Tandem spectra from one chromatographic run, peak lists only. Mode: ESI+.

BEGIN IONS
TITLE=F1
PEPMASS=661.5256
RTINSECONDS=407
95.0856 126
109.0987 47
117.0927 46
135.1188 84
147.1179 58
159.1123 101
167.1092 46
177.1564 45
195.1350 75
205.1598 41
209.1546 41
215.1775 40
243.2151 53
261.2188 172
279.2319 999
280.2341 134
297.2390 125
298.2375 44
329.2679 52
465.3771 42
483.3809 193
485.3593 184
END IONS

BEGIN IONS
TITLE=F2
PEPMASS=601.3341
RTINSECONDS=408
109.0998 88
123.1131 57
137.1293 53
141.0187 134
147.1094 54
155.0090 211
157.0116 91
159.0257 68
165.0920 199
179.1050 59
191.1093 52
199.0223 308
200.0173 57
217.0280 73
261.0353 61
341.3047 999
342.3092 402
343.3130 85
369.3498 68
423.3150 140
424.3275 62
599.3624 62
END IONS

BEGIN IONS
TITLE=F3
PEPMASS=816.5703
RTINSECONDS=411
104.1068 227
105.1129 39
147.1183 31
165.0948 37
184.0753 65
260.0912 34
263.2236 35
339.2914 32
351.0407 30
447.2541 30
459.2397 40
485.2583 315
486.2740 60
518.3194 54
519.3242 43
522.3561 31
542.3113 47
544.2745 45
544.3375 999
545.3384 296
546.3441 34
609.3090 31
END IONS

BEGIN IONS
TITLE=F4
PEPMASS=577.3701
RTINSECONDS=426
85.0302 75
119.0884 63
135.1146 102
137.0593 999
141.0162 91
161.0615 210
161.1295 64
163.0689 69
177.0904 289
177.1690 61
189.0869 118
191.1073 251
203.0687 232
216.1696 62
233.0751 137
255.2082 142
261.0812 71
277.0705 81
278.0725 78
385.3469 143
403.3558 118
466.3305 125
END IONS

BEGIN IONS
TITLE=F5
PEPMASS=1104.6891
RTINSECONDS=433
341.3032 186
342.3093 67
421.2726 26
464.3173 86
465.3199 23
482.3232 999
483.2779 42
483.3287 308
484.3235 32
END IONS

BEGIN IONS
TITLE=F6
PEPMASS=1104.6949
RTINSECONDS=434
104.1052 60
163.1558 51
184.0759 52
261.1243 40
269.9212 44
341.3017 215
342.3169 40
421.2771 63
464.3160 153
465.3217 67
482.2146 41
482.2536 44
482.3267 999
483.3199 134
484.3406 88
487.2706 42
504.2991 75
524.3714 77
530.3120 46
621.3375 44
761.3668 51
949.2218 45
END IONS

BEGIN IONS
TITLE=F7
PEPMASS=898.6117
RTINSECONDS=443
104.1074 198
105.1103 22
372.3195 36
373.3169 27
487.2760 182
488.2856 55
546.3518 999
547.3586 235
548.3605 82
END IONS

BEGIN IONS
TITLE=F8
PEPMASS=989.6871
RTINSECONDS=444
104.1077 59
163.0431 22
184.0732 107
285.2184 26
399.3297 21
487.2655 24
506.3670 57
520.3025 24
524.2838 29
524.3721 999
525.3753 338
526.3720 113
527.4018 22
546.3459 73
547.3652 40
END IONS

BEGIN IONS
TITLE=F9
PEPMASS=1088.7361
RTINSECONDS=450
154.0860 47
154.9862 45
159.0795 51
165.0879 75
183.1070 43
198.0551 110
294.3153 40
464.2522 54
464.3065 48
466.3289 999
467.3330 265
469.3412 47
645.3947 40
END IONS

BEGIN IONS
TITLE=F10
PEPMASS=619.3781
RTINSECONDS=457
161.1314 178
165.0913 733
177.0520 104
217.1982 104
248.9796 104
331.9518 130
351.9639 139
353.9556 126
393.9720 160
411.9857 100
413.9761 180
415.9735 289
443.3032 172
443.3504 223
455.9881 263
475.9926 318
477.9872 526
539.9429 110
540.0041 999
540.9974 179
558.0155 254
559.0296 101
END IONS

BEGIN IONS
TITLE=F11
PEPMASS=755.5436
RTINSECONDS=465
377.2667 139
378.2686 42
401.2648 999
402.2175 28
402.2663 221
403.2746 46
END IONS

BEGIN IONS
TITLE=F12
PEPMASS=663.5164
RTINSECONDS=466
95.0865 30
149.1001 21
157.1028 21
185.1435 22
237.1622 21
237.1956 39
260.0637 23
289.1366 25
295.2379 25
308.1922 22
309.2376 348
310.2471 31
363.2581 25
377.2643 999
378.1734 24
378.2687 264
410.2221 24
485.3597 32
487.2738 24
554.2670 25
646.4111 22
661.4521 27
END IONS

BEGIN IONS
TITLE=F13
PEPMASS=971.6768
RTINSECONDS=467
141.0167 37
161.1267 37
185.0880 32
199.0205 999
200.0244 138
292.1241 36
295.2365 35
337.2771 47
377.2661 387
378.2354 46
378.2667 101
379.2216 47
379.2980 41
402.3745 34
459.3878 83
460.3814 84
474.2849 33
499.1392 41
559.2561 37
617.3994 578
618.4115 178
619.3990 129
END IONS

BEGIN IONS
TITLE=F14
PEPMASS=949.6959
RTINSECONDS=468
86.1029 37
135.1182 52
159.0293 89
223.1221 38
244.2115 35
245.2286 113
246.2293 39
246.8322 50
263.2370 149
264.2421 82
315.2993 43
337.2722 163
339.2851 55
377.2732 43
383.3113 67
383.3688 999
384.3687 170
399.3568 36
401.3805 206
402.3786 60
559.4018 49
599.3585 36
END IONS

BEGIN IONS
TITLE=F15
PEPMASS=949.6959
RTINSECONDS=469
81.0673 93
92.0704 79
162.9070 106
175.1491 139
179.1777 113
189.1626 83
201.1689 107
203.1802 92
207.2133 97
213.1255 107
243.2108 136
245.2290 200
263.2384 107
264.2429 106
285.2596 88
337.2732 175
383.3675 999
384.3727 414
385.3713 97
401.3379 86
401.3647 112
402.3763 140
END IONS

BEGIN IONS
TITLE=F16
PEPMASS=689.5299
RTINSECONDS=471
148.0055 21
331.2249 71
332.2258 52
333.2387 29
335.2198 24
335.2548 229
336.2642 39
337.2697 35
377.2664 999
378.2682 200
END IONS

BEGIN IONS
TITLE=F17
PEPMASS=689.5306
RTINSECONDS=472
331.2256 55
332.2255 108
335.1692 26
335.2523 278
336.2567 77
363.2924 25
377.2670 999
378.2669 231
379.2645 30
END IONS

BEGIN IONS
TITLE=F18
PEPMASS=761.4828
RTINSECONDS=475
103.0794 51
130.0934 63
150.1431 54
184.0718 551
185.0739 86
189.1270 48
207.1393 59
209.0728 54
233.0333 59
253.1885 49
263.1067 52
299.1471 52
306.2790 48
331.2225 80
431.3622 57
454.3470 54
595.9610 49
651.1906 49
664.3711 66
664.4305 80
743.4731 63
761.4813 999
END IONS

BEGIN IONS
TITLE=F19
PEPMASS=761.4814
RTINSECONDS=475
86.0924 26
104.1079 24
159.0661 23
184.0748 365
185.0752 52
187.1123 21
203.0727 24
205.1565 23
377.2634 28
403.2715 58
403.3039 24
404.2846 22
454.3030 21
617.2899 21
618.3995 22
618.4374 27
644.4166 29
646.4243 31
664.4327 49
665.4333 25
759.4962 30
761.4859 999
END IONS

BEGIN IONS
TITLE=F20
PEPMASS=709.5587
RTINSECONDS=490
132.9549 24
137.1303 24
157.1289 29
169.1072 25
185.1383 24
191.1318 34
193.1505 25
215.1418 43
282.1263 26
351.2221 24
353.2198 86
353.2661 999
354.2722 193
355.2704 45
377.2655 69
378.8303 26
379.2115 70
379.2783 575
380.2887 145
381.2953 34
623.4392 24
707.4620 33
END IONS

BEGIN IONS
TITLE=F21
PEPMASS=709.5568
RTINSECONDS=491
349.2069 28
353.2650 999
354.2729 182
355.2687 28
379.2817 812
380.2874 178
381.2969 28
707.5391 28
END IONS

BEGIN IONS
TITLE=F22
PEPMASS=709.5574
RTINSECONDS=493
166.1335 24
177.1165 24
179.1051 25
288.1867 21
306.2794 44
350.2076 22
350.3219 24
351.2120 39
353.2657 999
354.2705 246
355.2725 34
377.2663 47
379.2833 766
380.2813 225
384.1882 23
516.4451 20
707.4454 22
END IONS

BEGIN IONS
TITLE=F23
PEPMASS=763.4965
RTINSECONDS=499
133.0877 145
141.0894 59
184.0731 999
185.0812 113
187.1432 60
191.1318 64
194.1187 55
207.1407 68
263.1400 63
325.2040 60
379.2629 59
379.2951 123
380.2859 69
405.3035 108
437.2568 67
666.4449 75
667.4691 69
719.4615 77
720.4863 53
745.5134 78
761.4762 109
763.4955 939
END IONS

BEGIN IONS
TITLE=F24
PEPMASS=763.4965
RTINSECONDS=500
133.0869 20
147.1032 21
184.0739 337
185.0757 20
188.0818 22
254.1811 18
289.1902 19
379.2794 64
395.3225 20
405.2924 89
406.2952 19
407.2252 20
473.3637 32
620.3882 24
642.4797 17
666.4334 40
719.4667 47
727.4269 17
747.4999 22
759.5817 25
761.4905 35
763.5007 999
END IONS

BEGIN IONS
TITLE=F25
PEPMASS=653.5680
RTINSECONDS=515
87.0419 42
107.0822 57
112.0937 46
151.1556 45
184.0728 44
335.2502 76
337.2282 62
337.2716 882
338.2754 275
339.2837 999
340.2391 52
340.2877 222
346.2117 41
384.3238 42
385.2099 44
END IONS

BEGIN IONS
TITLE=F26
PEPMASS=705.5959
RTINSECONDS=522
89.0584 64
98.9827 53
123.1226 62
133.0629 58
133.0966 50
137.1370 58
146.1269 53
157.0996 49
179.1418 50
184.0394 59
184.0725 340
189.1271 65
205.1033 73
343.2594 58
350.2958 50
363.2895 766
364.2905 237
365.3039 999
366.3062 350
391.1586 53
406.3113 54
519.4083 55
END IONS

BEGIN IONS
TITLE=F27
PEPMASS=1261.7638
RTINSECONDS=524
144.0643 22
186.0722 54
204.0846 180
205.0904 21
206.0876 21
366.1395 999
367.1430 199
528.1834 21
END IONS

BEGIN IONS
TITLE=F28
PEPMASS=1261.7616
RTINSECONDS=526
186.0739 66
204.0866 194
366.1386 999
367.1415 186
368.1442 30
END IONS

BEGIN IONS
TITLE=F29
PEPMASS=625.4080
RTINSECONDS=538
79.0568 41
95.0850 37
111.0764 35
126.0605 61
141.0193 37
199.0207 48
240.0974 37
286.9371 37
351.9704 40
393.9607 36
415.9771 48
455.9645 37
475.9769 51
476.0078 58
539.9358 39
540.0070 114
540.9972 45
558.0095 40
621.9200 63
621.9744 87
622.0279 999
623.0314 339
END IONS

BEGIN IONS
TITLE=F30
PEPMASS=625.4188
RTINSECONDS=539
126.0590 77
133.0891 46
137.0974 41
145.9857 42
147.0749 53
197.0900 43
247.9305 41
274.9307 46
352.9750 46
353.9601 100
356.9601 43
393.9643 52
415.9728 48
416.9590 45
455.9904 42
475.9930 78
477.9863 138
540.0209 158
541.0123 53
622.0301 999
622.9579 76
623.0314 500
END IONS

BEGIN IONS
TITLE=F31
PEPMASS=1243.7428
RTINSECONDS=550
186.0770 141
204.0875 548
366.1404 999
367.1450 294
368.0946 56
368.1351 99
447.4060 58
520.4476 51
529.1428 58
629.2524 52
690.2618 72
END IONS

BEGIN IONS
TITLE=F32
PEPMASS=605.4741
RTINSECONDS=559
95.0859 138
101.0588 60
107.0890 77
127.0564 62
145.0262 66
155.0837 81
160.1196 81
161.1419 56
195.1371 63
210.9615 60
229.1333 60
236.1519 63
277.1328 82
307.2231 329
308.2238 78
309.1100 111
310.1268 63
321.1133 119
321.2332 174
322.2515 133
369.3480 57
605.4700 999
END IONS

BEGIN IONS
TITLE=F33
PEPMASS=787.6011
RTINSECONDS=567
115.0778 48
117.0920 47
133.0873 79
142.9357 40
147.1203 36
150.0648 32
153.1252 31
157.1154 41
159.1367 35
165.1031 65
175.1325 110
177.0531 138
178.0538 28
184.0732 999
185.0776 118
189.1157 33
197.1117 32
215.1220 29
216.1048 31
261.1801 32
394.2853 33
787.6021 49
END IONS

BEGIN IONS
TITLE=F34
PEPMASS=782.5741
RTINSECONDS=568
89.0577 105
103.0747 54
115.0757 83
117.0877 116
146.9767 107
157.1281 73
175.1095 56
175.1340 261
176.1358 55
177.0245 67
177.0556 257
177.1095 98
181.1176 69
184.0727 999
203.1190 55
209.1905 57
233.1743 144
251.0813 75
291.2160 73
505.3388 65
737.5031 76
777.5430 57
END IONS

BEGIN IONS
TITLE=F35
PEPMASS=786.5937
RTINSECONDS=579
87.0446 50
97.1002 48
104.1074 49
108.0833 53
117.0907 314
133.0924 60
142.9341 59
143.1062 50
153.1201 55
157.1242 78
163.1128 57
175.1347 81
177.0602 53
184.0398 67
184.0735 999
191.1300 69
225.8211 50
233.1487 67
327.1762 46
349.2599 60
360.3233 111
375.1970 63
END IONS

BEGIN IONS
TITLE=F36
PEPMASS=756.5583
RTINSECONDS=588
133.0840 59
169.1245 49
173.1026 48
176.0634 41
184.0696 172
185.0696 53
191.1226 43
293.2021 44
318.2040 41
367.3519 47
487.2559 44
571.2178 52
756.5643 999
END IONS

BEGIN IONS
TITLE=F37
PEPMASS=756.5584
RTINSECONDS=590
133.0885 30
145.1174 34
175.1226 32
175.1479 25
177.1090 28
180.0559 28
184.0742 104
185.1651 26
189.1471 31
201.1557 26
217.1906 36
277.1762 24
365.2556 24
447.2902 23
460.1873 24
562.3729 26
756.5624 999
END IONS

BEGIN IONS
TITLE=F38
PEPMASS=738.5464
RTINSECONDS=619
87.0427 117
115.0748 141
117.0896 274
133.0851 94
157.1232 157
158.1208 83
175.1345 193
181.1212 79
184.0720 124
197.1172 69
233.1722 265
331.1987 72
339.1480 68
349.2688 73
389.2493 112
429.2839 71
447.2991 260
505.3311 184
563.3770 124
621.4014 68
622.4146 79
738.5475 999
END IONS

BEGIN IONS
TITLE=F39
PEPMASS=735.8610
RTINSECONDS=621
99.0781 217
104.0831 248
115.0745 414
117.0895 999
157.1248 563
159.1478 200
175.1305 703
184.0720 366
197.1085 220
205.1484 290
215.1614 284
233.1702 718
331.1969 222
349.2594 405
389.2459 200
405.2911 208
427.3008 203
465.3378 273
483.3504 273
505.3365 301
629.5073 220
694.9901 208
END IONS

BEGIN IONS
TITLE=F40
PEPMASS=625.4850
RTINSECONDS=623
121.1017 52
135.0798 50
181.1096 62
215.1408 81
217.1246 51
263.1613 53
266.9285 51
278.2225 51
288.9383 57
289.1397 59
289.9540 57
292.9128 51
300.3061 55
332.2328 58
415.9749 90
477.9811 48
478.9996 48
540.0029 210
621.9120 59
622.0289 999
623.0197 158
625.4912 71
END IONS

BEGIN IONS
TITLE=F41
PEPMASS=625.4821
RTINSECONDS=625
151.1483 88
224.0936 68
233.1520 76
239.0908 50
309.9562 55
330.2141 50
331.9366 59
341.3307 64
351.9569 81
355.0166 57
415.9733 59
477.9497 50
539.9955 195
541.0048 77
621.8516 59
622.0309 999
622.9583 52
623.0294 322
623.4685 77
END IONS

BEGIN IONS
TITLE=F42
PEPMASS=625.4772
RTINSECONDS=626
139.0777 37
145.0956 37
148.1118 39
225.0396 74
233.1505 63
248.9755 46
250.9692 40
269.9373 49
270.0021 53
282.2773 61
311.9439 64
331.9511 42
333.0105 37
349.9641 37
362.2573 38
414.9812 63
475.9925 46
540.0067 131
622.0288 999
622.8654 50
623.0370 279
625.4707 41
END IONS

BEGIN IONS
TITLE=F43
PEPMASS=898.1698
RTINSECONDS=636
115.0738 268
117.0928 643
157.1220 604
159.1190 131
159.1377 222
175.1334 690
186.1248 385
215.1317 210
215.1652 259
233.1727 999
244.1655 290
273.1985 167
291.2175 273
389.2516 219
447.2970 238
505.3374 170
563.3840 169
616.4617 123
619.4043 145
621.4191 146
679.4605 216
737.5069 283
END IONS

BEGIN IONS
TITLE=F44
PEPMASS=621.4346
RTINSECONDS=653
109.1009 325
115.0766 497
117.0935 657
142.9402 348
175.1108 377
216.9268 394
233.1777 999
234.1778 342
389.2583 594
418.2920 411
447.2912 611
539.3124 434
587.4374 502
618.4622 342
621.4340 382
END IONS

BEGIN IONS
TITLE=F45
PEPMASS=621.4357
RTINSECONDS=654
117.0909 594
142.9168 455
142.9378 533
157.1160 372
159.1400 383
163.1497 328
175.1353 572
233.1692 588
307.2718 355
313.1973 500
319.7689 383
331.1062 328
389.2535 422
440.8433 383
445.2796 782
447.2926 999
503.3219 444
505.3406 566
562.3593 516
564.3760 400
618.4395 488
618.5303 400
END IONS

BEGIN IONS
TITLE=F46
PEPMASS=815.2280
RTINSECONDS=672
99.0812 260
101.0960 308
108.0855 243
115.0750 674
117.0904 999
157.1234 617
175.1315 853
186.1196 208
198.8568 183
215.1487 303
233.1776 473
244.1705 196
254.8246 220
273.1864 279
291.2124 185
447.2975 479
505.3392 300
621.4067 191
621.4377 192
637.4797 652
638.4843 342
679.4572 248
END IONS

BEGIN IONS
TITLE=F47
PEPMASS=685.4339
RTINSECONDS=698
105.0741 46
133.9785 41
167.0461 60
256.8187 59
304.9639 49
314.7838 41
314.8574 51
519.4550 51
627.4507 43
685.4346 999
END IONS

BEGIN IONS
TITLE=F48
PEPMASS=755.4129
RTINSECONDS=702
94.0635 59
117.0832 49
132.9869 44
138.8979 43
157.1032 41
234.9950 49
303.2295 143
313.2035 61
315.1993 61
331.2078 47
337.2721 49
343.2396 42
359.2585 77
389.2505 88
447.2975 117
448.2902 42
495.2557 44
621.4103 62
639.4942 999
640.5025 519
641.4924 118
685.4399 45
END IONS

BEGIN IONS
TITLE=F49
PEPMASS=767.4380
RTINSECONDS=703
101.0685 174
102.0669 43
103.0798 51
176.1215 51
294.2212 45
380.7523 51
449.2573 55
506.3435 44
605.3723 45
639.4149 79
639.4966 999
640.5052 552
641.4994 168
728.9655 57
764.1901 47
764.8524 107
765.2415 42
END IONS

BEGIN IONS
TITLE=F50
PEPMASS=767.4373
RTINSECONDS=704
101.0691 514
115.0724 58
117.0921 62
197.1277 50
215.1309 76
230.9875 50
244.1562 62
256.0647 56
292.0085 59
331.2053 53
337.2776 69
342.0880 56
408.7507 60
438.2118 59
496.3231 50
554.3645 53
639.4224 53
639.4948 999
640.4923 508
641.4916 167
764.5345 58
765.1937 95
END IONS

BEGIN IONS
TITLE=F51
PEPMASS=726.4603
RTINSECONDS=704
685.4348 999
686.4344 325
687.3826 22
687.4452 126
END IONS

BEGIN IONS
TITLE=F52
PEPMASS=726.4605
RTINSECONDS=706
685.4363 999
686.3418 24
686.4417 382
687.4341 135
END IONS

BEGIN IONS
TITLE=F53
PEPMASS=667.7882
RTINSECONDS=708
157.1029 37
157.1187 53
186.1227 73
215.1429 75
233.1725 54
244.1604 51
247.8274 45
273.1833 61
302.2057 38
313.1956 36
351.2221 59
380.2441 91
389.2475 44
409.2646 66
438.2850 61
447.2921 80
467.3082 76
496.3319 35
505.3271 45
563.3747 53
621.4167 44
667.7828 999
END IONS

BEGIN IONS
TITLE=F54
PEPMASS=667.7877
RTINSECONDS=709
157.1202 53
175.1327 49
186.1235 104
215.1454 56
244.1669 67
247.8289 55
313.1979 48
351.2256 50
371.2351 46
380.2510 79
389.2497 62
409.2686 83
438.2873 62
438.7883 77
447.2931 100
467.3085 64
467.8079 55
496.3310 63
505.3340 59
563.3748 51
621.4166 55
667.7875 999
END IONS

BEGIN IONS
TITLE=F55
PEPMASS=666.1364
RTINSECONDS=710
117.0906 426
175.1320 472
186.1235 999
215.1431 474
233.1749 347
244.1661 548
247.8286 464
267.1747 272
273.1861 422
305.8689 283
313.1970 310
351.2281 330
380.2422 492
389.2465 456
409.2644 380
438.2885 654
438.7826 393
447.2940 515
467.3044 345
505.3290 518
563.3688 497
621.4164 377
END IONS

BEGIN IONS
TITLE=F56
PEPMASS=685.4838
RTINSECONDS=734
117.0923 617
157.1096 433
186.1236 878
215.1421 806
233.1713 580
244.1677 999
247.8289 353
302.2079 470
313.1971 562
371.2458 381
389.2470 706
409.2664 555
409.7686 427
438.2817 428
447.2905 668
467.3085 712
467.8083 657
496.3288 433
505.3344 506
563.3728 400
621.4232 452
679.4550 612
END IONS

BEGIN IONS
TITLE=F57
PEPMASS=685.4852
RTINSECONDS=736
117.0903 360
157.1215 419
175.1330 256
186.1247 999
215.1472 468
233.1731 422
244.1648 478
247.8319 235
267.1776 340
273.1869 538
371.2431 299
380.2429 298
389.2463 497
409.2673 424
438.2883 486
438.7896 302
447.2930 488
467.3109 345
467.8168 286
505.3296 379
621.4172 466
679.4565 440
END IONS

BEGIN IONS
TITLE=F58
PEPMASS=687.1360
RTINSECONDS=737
175.1306 79
186.1243 144
215.1432 87
233.1730 53
244.1641 79
247.8259 87
267.1783 87
273.1843 72
342.2150 49
380.2426 63
409.2635 116
438.2848 97
438.7867 52
447.2893 113
467.3074 151
496.3261 91
505.3320 101
525.3455 84
621.4074 58
679.4575 85
680.4574 52
687.1326 999
END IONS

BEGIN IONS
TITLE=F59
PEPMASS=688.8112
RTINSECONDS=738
117.0935 75
157.1040 93
186.1237 154
233.1775 115
244.1640 105
247.8362 105
273.1849 101
351.2224 92
380.2487 121
380.7480 81
389.2505 180
409.2709 76
438.2863 167
447.2942 131
467.3098 151
496.3362 97
505.3295 109
563.3746 101
621.4180 78
686.4498 87
686.8030 776
687.1355 999
END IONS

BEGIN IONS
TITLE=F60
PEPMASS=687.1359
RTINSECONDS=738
117.0909 43
186.1243 112
215.1459 44
244.1657 60
247.8264 81
273.1862 97
302.2072 43
313.1982 43
380.2412 57
389.2482 68
409.2702 98
409.7695 49
438.2830 82
447.2968 87
467.3083 71
467.8078 56
496.3309 44
505.3378 73
525.3497 42
621.4123 52
679.4536 53
687.1365 999
END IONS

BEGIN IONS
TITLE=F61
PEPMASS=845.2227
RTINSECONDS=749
123.0581 60
158.9647 255
162.0459 54
195.0078 53
226.9517 999
484.9717 60
641.5287 137
807.6035 56
END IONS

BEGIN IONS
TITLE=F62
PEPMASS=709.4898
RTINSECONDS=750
115.0761 54
177.1628 63
207.9471 58
209.1739 67
216.9209 71
339.2941 130
361.2715 60
507.1511 62
641.5116 999
642.5168 439
643.5294 171
END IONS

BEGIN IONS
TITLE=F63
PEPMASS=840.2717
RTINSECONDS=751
90.9740 268
99.0806 261
132.9842 163
157.1191 290
158.9637 311
175.1302 224
186.1232 338
215.1478 180
216.9198 326
218.9202 999
226.9509 616
233.1726 234
389.2525 261
409.2680 313
438.2831 213
505.3365 175
525.3442 175
563.3841 186
583.3868 151
641.5073 531
642.5150 348
838.6486 181
END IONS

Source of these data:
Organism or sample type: Mus musculus
Acquired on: maXis
Preparation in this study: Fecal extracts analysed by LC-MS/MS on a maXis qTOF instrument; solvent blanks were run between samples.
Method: maXis qTOF, LC-MS/MS
Material: feces
Treatment: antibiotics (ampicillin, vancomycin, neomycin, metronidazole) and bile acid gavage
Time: week 2, t=0
Project: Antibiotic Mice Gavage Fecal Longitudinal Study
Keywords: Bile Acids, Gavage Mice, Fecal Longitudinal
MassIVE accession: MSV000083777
